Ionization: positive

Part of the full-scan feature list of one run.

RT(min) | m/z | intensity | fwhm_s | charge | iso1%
5.71 | 567.169 | 4.7e1 | 5 | 1 | 39
5.71 | 711.192 | 3.1e1 | 4 | - | -
5.71 | 169.975 | 1.3e1 | 12 | - | -
5.72 | 739.181 | 2.2e1 | 4 | 1 | 50
5.72 | 773.246 | 3.4e1 | 2 | - | -
5.72 | 741.202 | 2.3e1 | 4 | - | -
5.73 | 186.957 | 3.8e1 | 22 | - | -
5.76 | 112.016 | 2.1e1 | 10 | - | -
5.76 | 182.981 | 1.3e1 | 4 | - | -
5.77 | 331.077 | 3.1e1 | 4 | - | -
5.77 | 171.993 | 1.3e1 | 12 | - | -
5.78 | 330.072 | 1.5e1 | 2 | - | -
5.82 | 114.974 | 1.3e1 | 3 | - | -
5.82 | 1429.191 | 1.3e1 | 2 | - | -
5.83 | 219.099 | 3.2e1 | 5 | - | -
5.83 | 558.176 | 2.4e1 | 4 | - | -
5.84 | 154.989 | 1.4e1 | 9 | - | -
5.85 | 759.194 | 2.1e1 | 4 | - | -
5.86 | 141.959 | 4.1e1 | 25 | - | -
5.89 | 982.775 | 2.2e1 | 6 | - | -
5.89 | 139.037 | 3.0e1 | 4 | - | -
5.90 | 237.959 | 3.3e1 | 4 | - | -
5.90 | 329.983 | 1.9e1 | 3 | - | -
5.90 | 110.018 | 1.8e1 | 6 | - | -
5.91 | 527.147 | 1.4e1 | 4 | - | -
5.93 | 112.014 | 2.0e1 | 10 | - | -
5.94 | 158.003 | 1.2e1 | 5 | - | -
5.95 | 1704.794 | 4.7e1 | 4 | - | -
5.95 | 111.982 | 2.1e1 | 10 | - | -
5.97 | 171.994 | 1.1e1 | 11 | - | -
6.01 | 157.997 | 1.1e1 | 10 | - | -
6.03 | 169.972 | 1.5e1 | 9 | - | -
6.05 | 631.167 | 2.0e1 | 5 | - | -
6.06 | 775.191 | 2.5e1 | 3 | - | -
6.07 | 659.189 | 4.8e1 | 3 | - | -
6.08 | 241.890 | 1.3e1 | 6 | - | -
6.09 | 182.975 | 1.3e1 | 5 | - | -
6.11 | 671.182 | 1.8e1 | 3 | - | -
6.12 | 629.134 | 1.7e1 | 3 | - | -
6.12 | 117.938 | 1.2e1 | 7 | - | -
6.13 | 690.197 | 3.1e1 | 5 | - | -
6.15 | 115.963 | 1.9e1 | 13 | - | -
6.15 | 169.976 | 1.8e1 | 7 | - | -
6.16 | 169.982 | 1.5e1 | 8 | - | -
6.18 | 111.983 | 2.0e1 | 7 | - | -
6.22 | 111.518 | 1.1e1 | 9 | - | -
6.23 | 557.162 | 2.3e1 | 4 | - | -
6.23 | 823.325 | 1.2e1 | 3 | - | -
6.24 | 115.966 | 1.8e1 | 5 | - | -
6.24 | 643.173 | 1.5e1 | 3 | - | -
6.25 | 115.075 | 1.7e1 | 3 | - | -
6.27 | 154.987 | 1.8e1 | 3 | - | -
6.27 | 331.078 | 2.2e1 | 3 | - | -
6.28 | 100.505 | 1.3e1 | 7 | - | -
6.30 | 689.200 | 3.9e1 | 4 | - | -
6.30 | 114.971 | 1.3e1 | 9 | - | -
6.33 | 169.975 | 1.6e1 | 10 | - | -
6.33 | 139.986 | 1.3e1 | 4 | - | -
6.33 | 714.279 | 1.1e1 | 4 | - | -
6.37 | 171.992 | 1.3e1 | 9 | - | -
6.39 | 873.168 | 3.4e1 | 4 | - | -
6.41 | 796.254 | 4.7e1 | 4 | 1 | 46
6.41 | 802.207 | 3.2e1 | 4 | - | -
6.41 | 111.983 | 2.6e1 | 38 | - | -
6.42 | 559.172 | 1.7e1 | 4 | - | -
6.42 | 556.147 | 1.5e1 | 4 | - | -
6.42 | 605.289 | 1.1e1 | 4 | - | -
6.43 | 177.055 | 1.1e1 | 6 | - | -
6.44 | 1461.731 | 1.7e1 | 6 | - | -
6.44 | 100.508 | 1.6e1 | 14 | - | -
6.48 | 141.959 | 3.8e1 | 31 | - | -
6.48 | 419.096 | 3.4e1 | 5 | - | -
6.49 | 420.089 | 1.3e1 | 2 | - | -
6.49 | 729.203 | 4.1e1 | 4 | 1 | 35
6.49 | 154.989 | 2.0e1 | 3 | - | -
6.50 | 100.510 | 1.3e1 | 4 | - | -
6.55 | 171.995 | 1.7e1 | 7 | - | -
6.58 | 241.877 | 1.1e1 | 4 | - | -
6.59 | 110.016 | 1.9e1 | 20 | - | -
6.59 | 145.926 | 1.2e1 | 4 | - | -
6.60 | 186.958 | 4.5e1 | 21 | - | -
6.62 | 111.981 | 3.3e1 | 3 | - | -
6.64 | 169.980 | 1.2e1 | 3 | - | -
6.69 | 141.961 | 3.5e1 | 14 | - | -
6.70 | 156.965 | 1.3e1 | 4 | - | -
6.72 | 141.956 | 3.6e1 | 8 | - | -
6.73 | 139.989 | 1.6e1 | 3 | - | -
6.76 | 100.507 | 1.5e1 | 19 | - | -
6.77 | 115.967 | 1.6e1 | 8 | - | -
6.77 | 156.963 | 1.1e1 | 5 | - | -
6.79 | 169.975 | 1.8e1 | 9 | - | -
6.80 | 139.983 | 1.4e1 | 3 | - | -
6.82 | 285.168 | 2.2e1 | 5 | - | -
6.82 | 145.930 | 1.3e1 | 8 | - | -
6.85 | 158.001 | 1.2e1 | 4 | - | -
6.89 | 114.967 | 1.3e1 | 9 | - | -
6.90 | 141.958 | 3.3e1 | 15 | - | -
6.92 | 186.954 | 3.6e1 | 3 | - | -
6.92 | 110.017 | 2.0e1 | 17 | - | -
6.98 | 159.965 | 1.2e1 | 8 | - | -
